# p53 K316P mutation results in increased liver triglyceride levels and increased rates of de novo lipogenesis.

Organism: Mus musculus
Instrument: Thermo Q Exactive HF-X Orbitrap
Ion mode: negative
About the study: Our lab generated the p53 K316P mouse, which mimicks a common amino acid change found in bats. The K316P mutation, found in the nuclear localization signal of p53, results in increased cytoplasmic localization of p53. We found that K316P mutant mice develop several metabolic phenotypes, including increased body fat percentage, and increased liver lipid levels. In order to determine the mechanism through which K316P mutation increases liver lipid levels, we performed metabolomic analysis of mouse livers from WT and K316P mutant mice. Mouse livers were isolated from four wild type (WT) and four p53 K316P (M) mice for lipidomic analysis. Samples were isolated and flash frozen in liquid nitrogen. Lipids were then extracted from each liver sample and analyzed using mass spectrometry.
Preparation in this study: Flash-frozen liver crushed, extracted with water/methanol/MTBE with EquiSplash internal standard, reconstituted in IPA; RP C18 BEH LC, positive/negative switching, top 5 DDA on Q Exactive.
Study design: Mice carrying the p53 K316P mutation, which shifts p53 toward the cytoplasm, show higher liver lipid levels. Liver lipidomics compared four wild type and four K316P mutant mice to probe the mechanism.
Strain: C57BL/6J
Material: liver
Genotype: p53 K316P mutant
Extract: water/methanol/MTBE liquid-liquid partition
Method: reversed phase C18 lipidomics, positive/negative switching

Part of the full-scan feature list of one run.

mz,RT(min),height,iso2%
406.996,13.01,8.7e4,-
1491.931,13.03,6.0e5,-
1102.792,13.03,5.5e5,23
1552.907,13.03,4.4e5,-
1525.890,13.03,4.4e5,-
1672.902,13.03,3.0e5,-
1593.881,13.03,2.8e5,-
1134.752,13.03,2.8e5,-
722.473,13.03,2.3e5,-
1545.870,13.03,2.3e5,-
403.001,13.03,1.5e5,-
350.989,13.03,1.5e5,-
505.011,13.03,1.3e5,-
334.994,13.03,1.2e5,-
470.989,13.03,1.2e5,-
318.982,13.03,9.7e4,-
383.014,13.03,9.7e4,-
1483.905,13.05,4.9e5,-
1620.889,13.05,2.1e5,-
298.993,13.05,1.7e5,-
380.998,13.05,1.6e5,-
448.986,13.05,1.2e5,-
343.000,13.05,1.1e5,-
487.020,13.05,1.1e5,-
1533.920,13.07,4.8e5,-
1602.920,13.07,3.8e5,-
1575.907,13.07,3.6e5,-
720.689,13.07,2.8e5,-
1559.922,13.07,2.2e5,-
254.986,13.07,1.8e5,-
1688.877,13.07,1.7e5,-
864.524,13.07,1.5e5,-
409.010,13.07,1.5e5,-
1670.904,13.07,1.4e5,-
413.005,13.07,1.3e5,-
537.018,13.07,1.3e5,-
452.998,13.07,1.2e5,-
247.000,13.07,1.2e5,-
352.985,13.07,1.2e5,-
372.991,13.07,1.0e5,-
387.006,13.07,1.0e5,-
420.991,13.07,9.7e4,-
337.010,13.07,9.4e4,-
1653.927,13.10,4.7e5,-
766.695,13.10,3.7e5,-
532.214,13.10,3.2e5,-
740.679,13.10,2.7e5,-
1407.935,13.10,2.4e5,-
747.480,13.10,2.3e5,-
1662.874,13.10,2.2e5,-
812.541,13.10,2.1e5,-
756.668,13.10,1.8e5,-
440.999,13.10,1.8e5,-
492.110,13.10,1.6e5,-
1612.859,13.10,1.5e5,-
469.029,13.10,1.4e5,-
463.001,13.10,1.3e5,-
235.926,13.10,1.2e5,-
418.995,13.10,1.1e5,-
512.998,13.10,1.0e5,-
360.991,13.10,8.5e4,-
400.985,13.10,8.3e4,-
694.673,13.12,4.7e5,-
1671.899,13.12,2.6e5,-
381.232,13.12,2.2e5,-
1801.123,13.12,2.1e5,-
339.007,13.12,1.2e5,-
439.001,13.12,1.2e5,-
327.006,13.12,1.1e5,-
338.988,13.12,1.1e5,-
415.001,13.12,1.1e5,-
410.988,13.12,1.0e5,-
465.017,13.12,1.0e5,-
862.608,13.14,4.9e5,-
1455.930,13.14,3.8e5,-
699.627,13.14,2.8e5,-
341.004,13.14,1.7e5,-
305.023,13.14,1.1e5,-
708.652,13.16,1.1e6,-
662.646,13.16,7.2e5,-
1588.953,13.16,4.6e5,-
1501.989,13.16,3.6e5,-
321.211,13.16,3.1e5,-
681.037,13.16,2.6e5,-
1619.886,13.16,2.0e5,-
1621.895,13.16,2.0e5,-
494.107,13.16,1.5e5,-
1369.918,13.19,1.0e6,-
1561.937,13.19,9.8e5,49
692.657,13.19,6.3e5,-
1509.919,13.19,4.5e5,-
1629.929,13.19,4.4e5,-
326.188,13.19,3.6e5,-
231.931,13.19,2.5e5,-
1638.874,13.19,2.5e5,-
1527.899,13.21,5.8e5,-
724.684,13.21,4.9e5,-
1543.891,13.28,8.6e5,-
302.195,13.28,6.3e5,-
266.152,13.28,6.2e5,-
